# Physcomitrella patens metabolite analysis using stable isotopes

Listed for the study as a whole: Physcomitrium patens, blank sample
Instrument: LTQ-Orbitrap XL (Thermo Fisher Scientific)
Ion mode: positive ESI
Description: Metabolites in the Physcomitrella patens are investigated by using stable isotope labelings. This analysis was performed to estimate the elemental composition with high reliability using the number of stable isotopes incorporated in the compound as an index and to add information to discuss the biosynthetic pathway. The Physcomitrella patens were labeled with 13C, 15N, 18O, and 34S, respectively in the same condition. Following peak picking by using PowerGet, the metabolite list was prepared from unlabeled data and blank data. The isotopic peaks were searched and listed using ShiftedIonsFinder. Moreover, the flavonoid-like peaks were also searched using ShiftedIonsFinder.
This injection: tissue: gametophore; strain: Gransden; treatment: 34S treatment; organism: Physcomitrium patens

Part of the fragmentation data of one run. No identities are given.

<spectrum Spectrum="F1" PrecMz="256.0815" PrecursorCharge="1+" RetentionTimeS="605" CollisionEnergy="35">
<mz>124.020</mz>
<ab>100</ab>
</spectrum>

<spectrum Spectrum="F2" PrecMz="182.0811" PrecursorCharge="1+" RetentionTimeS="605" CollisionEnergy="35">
<mz>165.021 136.180</mz>
<ab>100 27</ab>
</spectrum>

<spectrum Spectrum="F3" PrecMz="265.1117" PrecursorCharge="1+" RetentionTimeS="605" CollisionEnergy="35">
<mz>248.156 247.156 234.136 218.989 207.153 156.007 150.166 149.092 144.110 122.092</mz>
<ab>6 6 8 3 4 3 3 88 54 100</ab>
</spectrum>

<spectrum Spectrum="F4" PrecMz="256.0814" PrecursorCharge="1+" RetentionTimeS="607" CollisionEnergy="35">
<mz>125.030 124.062</mz>
<ab>4 100</ab>
</spectrum>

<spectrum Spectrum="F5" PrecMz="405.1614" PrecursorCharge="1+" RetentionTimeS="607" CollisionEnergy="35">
<mz>387.173 276.114 147.068 130.162</mz>
<ab>3 100 25 8</ab>
</spectrum>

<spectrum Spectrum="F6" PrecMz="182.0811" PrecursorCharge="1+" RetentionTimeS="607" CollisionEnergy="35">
<mz>164.996 136.063</mz>
<ab>100 25</ab>
</spectrum>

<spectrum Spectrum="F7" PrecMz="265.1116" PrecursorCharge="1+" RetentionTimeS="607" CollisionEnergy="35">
<mz>248.107 247.167 234.151 207.199 156.024 150.163 149.111 144.064 122.045</mz>
<ab>4 7 6 3 3 3 95 53 100</ab>
</spectrum>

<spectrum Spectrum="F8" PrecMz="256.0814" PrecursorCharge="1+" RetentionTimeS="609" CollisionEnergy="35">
<mz>125.039 124.044</mz>
<ab>3 100</ab>
</spectrum>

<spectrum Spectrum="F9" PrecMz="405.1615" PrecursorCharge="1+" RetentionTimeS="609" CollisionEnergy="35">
<mz>387.155 276.095 147.065 130.151</mz>
<ab>3 100 27 8</ab>
</spectrum>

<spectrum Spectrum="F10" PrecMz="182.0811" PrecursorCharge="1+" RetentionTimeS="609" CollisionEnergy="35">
<mz>165.095 136.097</mz>
<ab>100 23</ab>
</spectrum>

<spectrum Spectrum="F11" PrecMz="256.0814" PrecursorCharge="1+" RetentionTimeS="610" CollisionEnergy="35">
<mz>125.054 124.015</mz>
<ab>100 87</ab>
</spectrum>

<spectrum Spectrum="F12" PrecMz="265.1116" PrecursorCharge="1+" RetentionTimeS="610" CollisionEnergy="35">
<mz>248.100 247.166 234.140 224.210 221.142 207.037 156.139 150.178 149.105 144.074 122.086</mz>
<ab>5 7 7 2 3 4 2 2 100 52 100</ab>
</spectrum>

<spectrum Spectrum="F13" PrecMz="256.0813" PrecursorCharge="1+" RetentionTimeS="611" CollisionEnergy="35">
<mz>125.094 124.039</mz>
<ab>4 100</ab>
</spectrum>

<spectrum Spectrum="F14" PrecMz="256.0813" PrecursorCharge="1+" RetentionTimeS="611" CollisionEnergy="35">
<mz>240.032 125.035 124.050</mz>
<ab>2 100 88</ab>
</spectrum>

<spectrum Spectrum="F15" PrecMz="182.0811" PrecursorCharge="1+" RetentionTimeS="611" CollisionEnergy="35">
<mz>165.015 136.069</mz>
<ab>100 26</ab>
</spectrum>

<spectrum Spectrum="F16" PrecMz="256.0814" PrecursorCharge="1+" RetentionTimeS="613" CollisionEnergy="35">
<mz>125.004 124.021</mz>
<ab>5 100</ab>
</spectrum>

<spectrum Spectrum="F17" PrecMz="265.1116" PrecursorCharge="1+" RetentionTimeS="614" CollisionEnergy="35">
<mz>255.878 248.157 247.068 234.260 224.163 221.121 207.211 156.106 149.087 144.062 122.046</mz>
<ab>2 5 11 6 3 3 3 2 99 52 100</ab>
</spectrum>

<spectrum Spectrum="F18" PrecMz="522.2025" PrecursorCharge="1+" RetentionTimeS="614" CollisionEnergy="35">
<mz>504.238 478.258 432.380 393.234 392.154 391.162 360.179 353.319 342.812 325.037 262.146 184.234 183.200 182.099</mz>
<ab>52 100 9 54 65 38 9 11 91 55 12 10 12 15</ab>
</spectrum>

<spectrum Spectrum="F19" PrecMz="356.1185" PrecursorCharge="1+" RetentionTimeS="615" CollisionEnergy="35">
<mz>338.769 338.092 337.368 177.026</mz>
<ab>100 16 6 37</ab>
</spectrum>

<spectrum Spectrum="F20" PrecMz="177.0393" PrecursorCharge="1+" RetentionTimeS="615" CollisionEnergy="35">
<mz>158.895 140.982 129.093 94.963</mz>
<ab>5 100 7 6</ab>
</spectrum>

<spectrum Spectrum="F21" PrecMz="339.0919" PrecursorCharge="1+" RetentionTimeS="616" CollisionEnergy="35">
<mz>330.166 321.009 302.892 280.279 274.165 269.168 217.094 210.118 192.109 177.022 162.980 144.945 140.999</mz>
<ab>3 9 4 2 5 16 50 14 2 100 2 2 5</ab>
</spectrum>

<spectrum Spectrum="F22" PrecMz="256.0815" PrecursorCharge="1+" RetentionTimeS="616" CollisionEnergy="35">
<mz>238.125 124.020</mz>
<ab>2 100</ab>
</spectrum>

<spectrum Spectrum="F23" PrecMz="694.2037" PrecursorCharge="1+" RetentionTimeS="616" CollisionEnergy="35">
<mz>676.398 675.255 613.148 562.221 561.223 541.753 531.247 524.968 524.329 491.132 474.395 359.200 356.106 338.725</mz>
<ab>48 9 11 14 8 18 16 17 31 13 18 10 100 15</ab>
</spectrum>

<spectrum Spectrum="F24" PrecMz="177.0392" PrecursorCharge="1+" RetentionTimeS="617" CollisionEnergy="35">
<mz>158.960 141.003 129.050 95.047</mz>
<ab>5 100 8 6</ab>
</spectrum>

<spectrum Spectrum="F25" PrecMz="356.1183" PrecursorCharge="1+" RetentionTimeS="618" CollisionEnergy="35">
<mz>338.678 177.080</mz>
<ab>100 38</ab>
</spectrum>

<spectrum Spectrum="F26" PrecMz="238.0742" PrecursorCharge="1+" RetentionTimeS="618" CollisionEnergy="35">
<mz>221.110 220.093 202.044 180.143</mz>
<ab>2 100 24 2</ab>
</spectrum>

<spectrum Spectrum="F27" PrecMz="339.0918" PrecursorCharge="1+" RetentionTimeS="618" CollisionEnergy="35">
<mz>330.066 322.028 321.077 302.866 295.166 280.266 274.288 269.156 218.121 217.173 210.109 193.185 177.068 140.991</mz>
<ab>5 5 14 5 3 5 9 8 6 32 32 10 100 7</ab>
</spectrum>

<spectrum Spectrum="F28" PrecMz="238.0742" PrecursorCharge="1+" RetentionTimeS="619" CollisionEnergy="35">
<mz>221.079 220.080 202.121 180.099</mz>
<ab>3 100 24 3</ab>
</spectrum>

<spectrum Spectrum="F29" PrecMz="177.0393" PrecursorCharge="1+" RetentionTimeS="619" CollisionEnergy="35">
<mz>158.890 140.964 134.046 129.023 95.100</mz>
<ab>5 100 2 8 6</ab>
</spectrum>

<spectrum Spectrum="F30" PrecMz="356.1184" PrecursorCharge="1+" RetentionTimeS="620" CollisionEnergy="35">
<mz>338.709 337.857 194.071 177.029</mz>
<ab>100 10 2 39</ab>
</spectrum>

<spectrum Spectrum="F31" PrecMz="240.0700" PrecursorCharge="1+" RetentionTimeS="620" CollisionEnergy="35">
<mz>223.069 222.028 204.087 182.099 122.024</mz>
<ab>3 100 21 2 2</ab>
</spectrum>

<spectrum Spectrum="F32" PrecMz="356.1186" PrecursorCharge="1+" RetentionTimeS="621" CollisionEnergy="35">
<mz>338.702 337.695 194.131 177.052</mz>
<ab>100 8 2 38</ab>
</spectrum>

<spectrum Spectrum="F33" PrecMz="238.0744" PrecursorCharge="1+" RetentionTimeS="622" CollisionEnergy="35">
<mz>221.040 220.103 203.099 202.044 192.105 180.139 120.006</mz>
<ab>4 100 2 23 3 2 3</ab>
</spectrum>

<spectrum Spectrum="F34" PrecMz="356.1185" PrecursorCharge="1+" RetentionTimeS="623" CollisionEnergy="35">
<mz>311.062 310.126 227.199 194.228 177.088</mz>
<ab>2 3 3 11 100</ab>
</spectrum>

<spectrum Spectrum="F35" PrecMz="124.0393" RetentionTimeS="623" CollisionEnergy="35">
<mz>106.992</mz>
<ab>100</ab>
</spectrum>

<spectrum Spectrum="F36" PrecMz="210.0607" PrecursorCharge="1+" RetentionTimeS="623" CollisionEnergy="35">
<mz>192.835 175.029</mz>
<ab>100 7</ab>
</spectrum>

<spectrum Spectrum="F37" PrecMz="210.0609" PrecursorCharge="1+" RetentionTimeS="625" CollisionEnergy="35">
<mz>192.864 174.976</mz>
<ab>100 7</ab>
</spectrum>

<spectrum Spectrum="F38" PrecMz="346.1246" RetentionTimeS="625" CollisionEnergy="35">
<mz>328.180 281.712 217.182 214.077 197.060 168.094</mz>
<ab>3 33 7 100 5 2</ab>
</spectrum>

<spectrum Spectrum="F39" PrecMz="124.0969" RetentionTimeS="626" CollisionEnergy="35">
<mz>106.988</mz>
<ab>100</ab>
</spectrum>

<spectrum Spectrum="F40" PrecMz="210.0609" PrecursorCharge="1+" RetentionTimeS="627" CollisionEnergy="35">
<mz>192.879 174.982</mz>
<ab>100 7</ab>
</spectrum>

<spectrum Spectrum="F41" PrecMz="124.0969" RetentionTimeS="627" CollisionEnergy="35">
<mz>107.017</mz>
<ab>100</ab>
</spectrum>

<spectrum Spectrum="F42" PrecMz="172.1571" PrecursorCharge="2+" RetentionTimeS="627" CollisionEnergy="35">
<mz>326.327 272.310 255.116 227.213 163.689 142.598 126.071 55.024</mz>
<ab>2 12 11 2 100 12 3 2</ab>
</spectrum>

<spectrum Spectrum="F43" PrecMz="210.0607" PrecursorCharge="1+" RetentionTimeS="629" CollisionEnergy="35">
<mz>192.877 175.119</mz>
<ab>100 7</ab>
</spectrum>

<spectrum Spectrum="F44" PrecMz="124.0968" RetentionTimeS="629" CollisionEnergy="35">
<mz>107.051</mz>
<ab>100</ab>
</spectrum>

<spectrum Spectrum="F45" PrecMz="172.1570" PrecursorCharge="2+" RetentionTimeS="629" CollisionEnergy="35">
<mz>272.253 255.180 163.639 142.700 126.120 55.063</mz>
<ab>12 11 100 12 3 2</ab>
</spectrum>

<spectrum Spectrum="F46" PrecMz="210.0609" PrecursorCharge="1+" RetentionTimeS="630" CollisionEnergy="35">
<mz>192.989 174.981</mz>
<ab>100 6</ab>
</spectrum>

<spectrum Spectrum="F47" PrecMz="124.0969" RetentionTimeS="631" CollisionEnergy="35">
<mz>107.020</mz>
<ab>100</ab>
</spectrum>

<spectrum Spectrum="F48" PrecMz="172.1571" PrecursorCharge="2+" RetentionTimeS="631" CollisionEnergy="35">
<mz>272.288 255.178 163.684 142.706</mz>
<ab>13 11 100 12</ab>
</spectrum>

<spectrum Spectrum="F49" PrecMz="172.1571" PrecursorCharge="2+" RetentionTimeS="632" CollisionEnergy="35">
<mz>272.206 255.095 227.330 163.705 142.690 126.047 55.124</mz>
<ab>13 11 2 100 14 2 2</ab>
</spectrum>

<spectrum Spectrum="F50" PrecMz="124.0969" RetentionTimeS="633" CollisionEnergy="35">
<mz>107.024</mz>
<ab>100</ab>
</spectrum>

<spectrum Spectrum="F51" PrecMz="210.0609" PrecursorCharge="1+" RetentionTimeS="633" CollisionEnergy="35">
<mz>192.945 174.959 144.127</mz>
<ab>100 8 4</ab>
</spectrum>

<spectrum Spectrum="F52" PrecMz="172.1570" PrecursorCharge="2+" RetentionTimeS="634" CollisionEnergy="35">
<mz>272.266 255.119 163.718 142.593 126.088 55.037</mz>
<ab>13 11 100 13 2 3</ab>
</spectrum>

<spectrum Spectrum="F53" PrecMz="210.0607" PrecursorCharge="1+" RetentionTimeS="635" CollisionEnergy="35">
<mz>192.904 174.944 144.070</mz>
<ab>100 7 5</ab>
</spectrum>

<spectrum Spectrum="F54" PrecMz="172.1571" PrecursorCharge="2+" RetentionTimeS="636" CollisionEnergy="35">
<mz>272.302 255.104 227.260 163.705 142.641 55.030</mz>
<ab>13 10 2 100 13 3</ab>
</spectrum>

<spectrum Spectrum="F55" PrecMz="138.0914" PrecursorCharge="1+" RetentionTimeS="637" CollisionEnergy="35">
<mz>121.061</mz>
<ab>100</ab>
</spectrum>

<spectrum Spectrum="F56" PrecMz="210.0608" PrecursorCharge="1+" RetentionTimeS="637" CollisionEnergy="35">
<mz>192.844 174.957 164.096 144.121</mz>
<ab>100 6 2 6</ab>
</spectrum>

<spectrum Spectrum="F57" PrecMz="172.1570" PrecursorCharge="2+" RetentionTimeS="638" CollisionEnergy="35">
<mz>272.261 255.179 163.677 142.714 55.092</mz>
<ab>12 11 100 14 2</ab>
</spectrum>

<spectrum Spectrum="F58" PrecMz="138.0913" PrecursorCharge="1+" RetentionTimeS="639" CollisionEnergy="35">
<mz>121.110</mz>
<ab>100</ab>
</spectrum>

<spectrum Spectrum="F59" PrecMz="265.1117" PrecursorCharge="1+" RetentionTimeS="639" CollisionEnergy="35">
<mz>248.148 247.007 234.108 219.103 207.176 156.110 150.189 149.075 144.052 122.016</mz>
<ab>5 8 6 2 3 2 2 100 45 86</ab>
</spectrum>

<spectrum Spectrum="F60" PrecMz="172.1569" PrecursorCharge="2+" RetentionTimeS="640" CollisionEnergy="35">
<mz>272.316 255.148 227.275 163.675 142.714 126.130 55.059</mz>
<ab>13 12 3 100 14 2 2</ab>
</spectrum>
